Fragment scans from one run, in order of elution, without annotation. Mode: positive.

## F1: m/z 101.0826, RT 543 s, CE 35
101.083 100
74.097 7
84.081 4
59.061 4
57.071 2
56.050 1

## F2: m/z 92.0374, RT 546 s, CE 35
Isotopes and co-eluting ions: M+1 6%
52.019 100
65.027 15
92.037 10
56.054 6

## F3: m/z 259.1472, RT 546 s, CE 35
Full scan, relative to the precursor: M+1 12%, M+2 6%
213.002 100
230.903 88
212.892 80
254.027 75
236.017 70
217.159 63
194.990 63
231.175 40
179.991 33
212.976 33
174.986 30
156.974 27
253.917 22
154.876 20

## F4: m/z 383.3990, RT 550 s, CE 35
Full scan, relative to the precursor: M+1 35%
193.133 100
226.913 44
358.801 36
313.174 36
370.070 35
50.944 34
57.991 33
338.911 31
157.977 30

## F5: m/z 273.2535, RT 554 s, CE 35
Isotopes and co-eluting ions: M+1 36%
120.952 100
53.970 100
95.911 96
232.276 92
101.025 85

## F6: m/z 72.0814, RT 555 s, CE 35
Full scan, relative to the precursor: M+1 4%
72.081 100
55.055 19
57.058 6
56.050 1

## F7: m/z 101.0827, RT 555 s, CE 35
101.083 100
84.081 5
74.097 4
59.061 4
57.071 3
82.883 1
74.052 1

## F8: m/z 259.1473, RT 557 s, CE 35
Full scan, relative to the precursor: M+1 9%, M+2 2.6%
212.892 100
230.903 92
254.028 62
236.017 53
213.001 43
217.159 41
194.990 39
235.908 37
253.918 35
174.985 25
212.976 25
231.174 22
147.117 20
179.991 19

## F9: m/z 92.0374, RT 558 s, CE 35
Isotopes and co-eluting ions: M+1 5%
52.019 100
65.027 12
60.298 7
63.992 7
62.659 7
64.355 6

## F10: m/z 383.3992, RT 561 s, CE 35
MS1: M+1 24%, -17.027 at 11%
193.134 100
272.166 39
313.177 33
234.174 30
104.879 28

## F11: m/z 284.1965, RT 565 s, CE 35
152.057 100
214.925 22
239.139 20
237.941 19
219.930 14
219.234 12
196.914 9
193.133 7
260.957 5
270.813 4
221.044 4
239.151 4
84.987 3
136.062 3

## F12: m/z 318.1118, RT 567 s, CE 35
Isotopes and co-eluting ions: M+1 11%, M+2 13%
313.106 100
290.090 75
295.096 68
248.044 45
254.033 23
318.112 22
270.064 16
230.033 16
272.043 16
272.080 14
288.074 13
219.018 11
268.049 10
201.007 5

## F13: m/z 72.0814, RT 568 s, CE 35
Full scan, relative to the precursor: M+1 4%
72.081 100
55.055 19
57.058 7
53.039 1
56.050 1

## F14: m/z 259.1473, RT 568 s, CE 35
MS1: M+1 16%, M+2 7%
235.977 100
230.902 78
70.066 58
253.987 57
212.892 55
212.976 22
253.919 21
217.159 20
235.991 18
236.017 14
235.908 11
66.893 11
254.027 10
199.147 10

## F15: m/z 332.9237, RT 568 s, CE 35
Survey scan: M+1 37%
220.191 100
245.137 46
252.075 40
284.049 35
271.710 28
237.242 27
264.264 26
280.201 26
279.756 26

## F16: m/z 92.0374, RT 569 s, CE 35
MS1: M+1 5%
52.019 100
65.027 24
92.037 14
66.022 9

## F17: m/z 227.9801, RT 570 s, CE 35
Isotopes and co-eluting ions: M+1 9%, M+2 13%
181.948 100
163.938 35
204.964 29
104.901 14
186.954 11
141.000 10
227.980 5
170.027 5
95.086 5
109.102 3
145.927 3
95.050 2
125.071 2
83.086 2

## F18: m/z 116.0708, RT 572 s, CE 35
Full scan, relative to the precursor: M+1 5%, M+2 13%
70.066 100
116.071 33

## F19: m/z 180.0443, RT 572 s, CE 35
153.010 100
134.999 78
176.026 52
158.015 34
116.989 4
155.014 1

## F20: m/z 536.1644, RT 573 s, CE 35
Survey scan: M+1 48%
299.062 100
167.055 29
91.058 21
225.112 19
359.029 19
503.108 15
359.213 14
415.038 13
84.902 13
188.030 13
284.818 12
211.815 12
218.126 12
124.897 12

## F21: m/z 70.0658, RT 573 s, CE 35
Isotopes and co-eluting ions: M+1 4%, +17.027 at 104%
70.066 100
68.050 2

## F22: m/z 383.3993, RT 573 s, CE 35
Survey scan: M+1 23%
193.134 100
379.702 45
379.728 32
82.981 32
314.340 32
70.946 31
282.803 30
75.045 27

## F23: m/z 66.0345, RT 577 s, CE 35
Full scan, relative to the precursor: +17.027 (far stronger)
66.035 100
57.245 3
63.853 2
53.891 2
60.980 2

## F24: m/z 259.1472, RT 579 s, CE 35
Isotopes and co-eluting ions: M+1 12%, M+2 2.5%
235.977 100
70.066 78
253.987 73
230.902 43
212.892 33
212.976 24
235.991 16
236.016 14
221.238 14
217.158 13
254.027 12
212.953 11
221.228 8
73.040 8

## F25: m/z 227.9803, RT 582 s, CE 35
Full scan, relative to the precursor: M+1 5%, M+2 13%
181.948 100
163.938 35
204.964 32
104.901 13
186.954 11
141.000 11
170.027 8
95.086 6
227.980 6
109.102 5
175.148 5
83.086 3
95.050 3
193.159 3

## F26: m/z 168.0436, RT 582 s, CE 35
145.028 100
102.022 74
120.033 69
163.038 30
122.012 28
168.043 17
145.010 15
140.022 15
163.020 12
125.038 9
95.061 6
84.012 6
126.895 5
121.994 4

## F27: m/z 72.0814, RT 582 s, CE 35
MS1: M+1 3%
72.081 100
55.055 17
57.058 6
53.039 1
56.050 1

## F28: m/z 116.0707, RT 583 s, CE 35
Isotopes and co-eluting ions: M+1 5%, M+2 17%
70.066 100
116.071 34

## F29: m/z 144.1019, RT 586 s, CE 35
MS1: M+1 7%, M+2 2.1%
144.102 100
58.066 2

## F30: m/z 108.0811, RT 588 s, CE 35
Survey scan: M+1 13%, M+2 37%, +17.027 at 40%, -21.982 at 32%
108.081 100
94.411 2
79.443 1
72.697 1
72.733 1
79.303 1
65.552 1
79.342 1
72.745 1

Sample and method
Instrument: Q Exactive
Setting: Puget Sound seawater, 8 m depth, summer
Dose: 90 nM
Material: marine particulate matter on filter
Time: 48 hours
Method: HILIC positive mode DDA
Treatment: 13C7,15N-labelled homarine
Latitude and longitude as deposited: 48.15 N, 123.01 W
Dataset: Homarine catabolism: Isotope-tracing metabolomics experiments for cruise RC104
